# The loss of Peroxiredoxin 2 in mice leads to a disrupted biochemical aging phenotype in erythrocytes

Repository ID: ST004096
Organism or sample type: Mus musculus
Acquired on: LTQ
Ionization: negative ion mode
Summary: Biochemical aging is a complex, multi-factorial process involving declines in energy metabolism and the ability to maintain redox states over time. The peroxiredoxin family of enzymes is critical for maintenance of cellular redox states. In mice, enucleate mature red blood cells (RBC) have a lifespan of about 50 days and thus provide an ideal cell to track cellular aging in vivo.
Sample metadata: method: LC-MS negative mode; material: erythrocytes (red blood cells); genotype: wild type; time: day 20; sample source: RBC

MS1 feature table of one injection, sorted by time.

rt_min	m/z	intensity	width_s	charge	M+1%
5.66	592.8	2.7e3	5	-	-
5.66	278.3	9.8e3	2	-	-
5.66	885.1	8.6e3	4	-	-
5.66	659.7	8.2e3	1	-	-
5.66	774.4	6.8e3	2	-	-
5.66	223.2	5.5e3	8	-	-
5.66	613.4	4.5e3	7	-	-
5.66	854.6	4.2e3	6	-	-
5.66	750.6	3.6e3	3	-	-
5.66	437.4	3.5e3	5	-	-
5.66	324.2	1.9e3	3	-	-
5.67	763.5	9.3e3	1	-	-
5.67	663.4	7.3e3	3	-	-
5.67	426.4	6.2e3	3	-	-
5.67	312.6	6.1e3	4	-	-
5.67	554.5	5.7e3	6	-	-
5.67	645.7	5.4e3	7	-	-
5.67	849.2	5.4e3	6	-	-
5.67	385.2	3.8e3	6	-	-
5.67	391.1	3.5e3	4	-	-
5.67	203.1	3.5e3	3	-	-
5.67	452.0	3.3e3	3	-	-
5.67	584.0	3.3e3	3	-	-
5.67	368.2	2.8e3	3	-	-
5.68	222.2	1.1e4	5	-	-
5.68	349.4	9.7e3	2	-	-
5.68	526.4	8.6e3	3	-	-
5.68	872.1	6.5e3	7	-	-
5.68	350.4	4.3e3	5	-	-
5.68	618.2	4.1e3	3	-	-
5.68	509.6	3.3e3	4	-	-
5.68	750.2	3.2e3	3	-	-
5.68	682.8	3.2e3	4	-	-
5.68	140.3	3.1e3	11	-	-
5.68	558.0	2.2e3	2	-	-
5.68	548.3	7.6e3	2	-	-
5.68	169.1	6.4e3	3	-	-
5.68	823.2	5.9e3	4	-	-
5.68	582.5	4.4e3	5	-	-
5.68	653.0	4.3e3	5	-	-
5.68	384.3	2.3e3	3	-	-
5.69	309.3	1.0e4	4	-	-
5.69	189.2	8.3e3	36	-	-
5.69	392.2	8.2e3	4	-	-
5.69	310.4	8.2e3	2	-	-
5.69	463.3	5.8e3	4	-	-
5.69	722.7	5.7e3	4	-	-
5.69	466.4	4.2e3	3	-	-
5.69	694.4	3.7e3	5	-	-
5.69	304.5	3.3e3	5	-	-
5.69	275.2	3.2e3	9	-	-
5.69	815.8	2.8e3	3	-	-
5.70	512.8	1.1e4	4	-	-
5.70	392.7	1.0e4	3	-	-
5.70	379.4	9.5e3	4	-	-
5.70	515.8	9.0e3	2	-	-
5.70	506.6	9.0e3	4	1	48
5.70	513.3	8.5e3	5	-	-
5.70	131.2	7.8e3	8	-	-
5.70	595.5	6.7e3	2	-	-
5.70	464.2	6.5e3	4	-	-
5.70	606.5	5.6e3	3	-	-
5.70	891.5	5.4e3	3	-	-
5.70	562.6	4.3e3	15	-	-
5.70	291.4	4.1e3	4	-	-
5.70	415.0	4.0e3	4	-	-
5.70	412.7	3.5e3	2	-	-
5.70	654.5	2.8e3	9	-	-
5.70	609.7	2.6e3	2	-	-
5.70	523.6	2.4e3	3	-	-
5.71	225.2	9.0e3	2	-	-
5.71	373.8	8.4e3	4	-	-
5.71	393.1	7.0e3	14	-	-
5.71	514.9	6.4e3	3	-	-
5.71	484.2	5.5e3	5	-	-
5.71	494.5	5.4e3	3	-	-
5.71	722.0	5.2e3	4	-	-
5.71	188.1	4.4e3	3	-	-
5.71	714.4	4.3e3	4	-	-
5.71	770.5	3.0e3	5	-	-
5.71	506.0	9.9e3	5	-	-
5.71	314.5	7.5e3	6	-	-
5.71	249.3	6.8e3	9	-	-
5.71	465.2	5.4e3	6	-	-
5.71	689.5	5.2e3	5	-	-
5.71	870.1	4.1e3	3	-	-
5.71	521.6	3.1e3	4	-	-
5.71	563.8	3.0e3	3	-	-
5.71	869.0	3.0e3	3	-	-
5.71	824.4	2.3e3	4	-	-
5.71	218.2	2.1e3	3	-	-
5.72	228.5	7.9e3	6	-	-
5.72	889.0	7.9e3	6	-	-
5.72	723.2	6.4e3	3	-	-
5.72	904.7	4.9e3	7	-	-
5.72	471.3	4.9e3	2	-	-
5.72	596.5	4.7e3	6	-	-
5.72	244.2	4.5e3	12	-	-
5.72	925.8	3.3e3	2	-	-
5.72	427.4	3.0e3	6	-	-
5.72	462.8	3.0e3	4	-	-
5.73	369.3	1.0e4	4	-	-
5.73	793.4	9.8e3	3	-	-
5.73	327.3	7.3e3	3	-	-
5.73	836.9	7.3e3	5	-	-
5.73	460.8	6.4e3	6	-	-
5.73	441.2	5.8e3	4	-	-
5.73	400.5	5.7e3	7	-	-
5.73	305.3	4.7e3	6	-	-
5.73	816.3	4.5e3	10	1	83
5.73	637.0	4.4e3	4	-	-
5.73	555.6	4.1e3	9	-	-
5.73	472.5	4.0e3	2	-	-
5.73	432.5	3.6e3	4	-	-
5.73	906.2	3.1e3	3	-	-
5.73	544.3	2.8e3	3	-	-
5.73	819.5	1.1e4	7	-	-
5.73	373.3	8.5e3	7	-	-
5.73	326.4	6.9e3	4	-	-
5.73	610.6	6.8e3	7	-	-
5.73	652.1	6.3e3	2	-	-
5.73	374.5	5.3e3	4	-	-
5.73	234.3	5.0e3	8	-	-
5.73	841.0	4.8e3	3	-	-
5.73	579.5	4.5e3	5	-	-
5.73	490.9	4.1e3	4	-	-
5.73	224.3	2.5e3	5	-	-
5.74	141.2	7.4e3	8	-	-
5.74	207.1	6.3e3	2	-	-
5.74	296.6	5.8e3	4	-	-
5.74	422.6	5.6e3	9	-	-
5.74	170.2	5.5e3	9	-	-
5.74	382.4	5.2e3	4	-	-
5.74	389.3	4.3e3	6	-	-
5.74	623.7	4.1e3	12	-	-
5.74	465.8	4.0e3	3	-	-
5.74	779.2	1.1e4	6	-	-
5.74	480.4	8.8e3	2	-	-
5.74	398.6	8.2e3	3	-	-
5.74	463.8	7.0e3	15	-	-
5.74	221.2	5.4e3	9	-	-
5.74	264.2	5.4e3	3	-	-
5.74	401.5	5.0e3	4	-	-
5.74	709.4	4.5e3	5	-	-
5.74	504.6	2.8e3	5	-	-
5.75	408.7	6.7e3	3	-	-
5.75	511.6	6.5e3	4	-	-
5.75	197.2	6.4e3	15	-	-
5.75	680.6	6.2e3	4	-	-
5.75	505.6	5.8e3	6	-	-
5.75	737.4	3.8e3	4	-	-
5.75	891.0	3.6e3	5	-	-
5.75	582.1	3.3e3	4	-	-
5.75	493.4	3.2e3	5	-	-
5.75	429.6	3.1e3	6	-	-
5.76	805.6	1.0e4	3	-	-
5.76	436.5	8.7e3	2	-	-
5.76	461.5	6.0e3	7	-	-
5.76	741.5	5.7e3	3	-	-
5.76	291.2	5.0e3	5	-	-
5.76	701.6	4.7e3	4	-	-
5.76	869.6	4.0e3	2	-	-
5.76	724.7	4.0e3	2	-	-
5.76	485.3	3.8e3	7	-	-
5.76	426.4	3.7e3	10	-	-
5.76	495.4	3.4e3	5	-	-
5.76	589.7	2.1e3	5	-	-
5.77	593.9	1.1e4	2	1	50
5.77	638.5	9.0e3	6	-	-
5.77	765.3	7.4e3	10	-	-
5.77	580.1	6.7e3	3	1	50
5.77	534.7	6.4e3	4	-	-
5.77	604.5	5.9e3	4	-	-
5.77	235.3	5.4e3	4	-	-
5.77	296.4	4.8e3	13	-	-
5.77	437.6	4.6e3	5	-	-
5.77	597.6	4.1e3	7	-	-
5.77	374.2	3.9e3	3	-	-
5.77	352.4	3.7e3	7	-	-
5.77	687.3	3.7e3	9	-	-
5.77	204.2	3.4e3	5	-	-
5.77	456.5	2.5e3	4	-	-
5.77	298.4	1.0e4	3	-	-
5.77	826.4	8.4e3	2	-	-
5.77	667.8	6.8e3	6	-	-
5.77	796.4	4.9e3	13	1	63
5.77	818.0	3.9e3	5	-	-
5.77	362.4	2.5e3	4	-	-
5.78	740.5	1.1e4	10	-	-
5.78	637.5	6.3e3	8	-	-
5.78	804.9	6.0e3	5	-	-
5.78	132.2	5.9e3	30	-	-
5.78	665.7	4.7e3	4	-	-
5.78	751.4	4.4e3	10	-	-
5.78	864.1	4.0e3	3	-	-
5.78	849.8	2.8e3	5	-	-
5.79	392.6	1.1e4	10	-	-
5.79	888.1	1.1e4	15	-	-
5.79	373.2	8.5e3	2	-	-
5.79	498.2	8.0e3	5	-	-
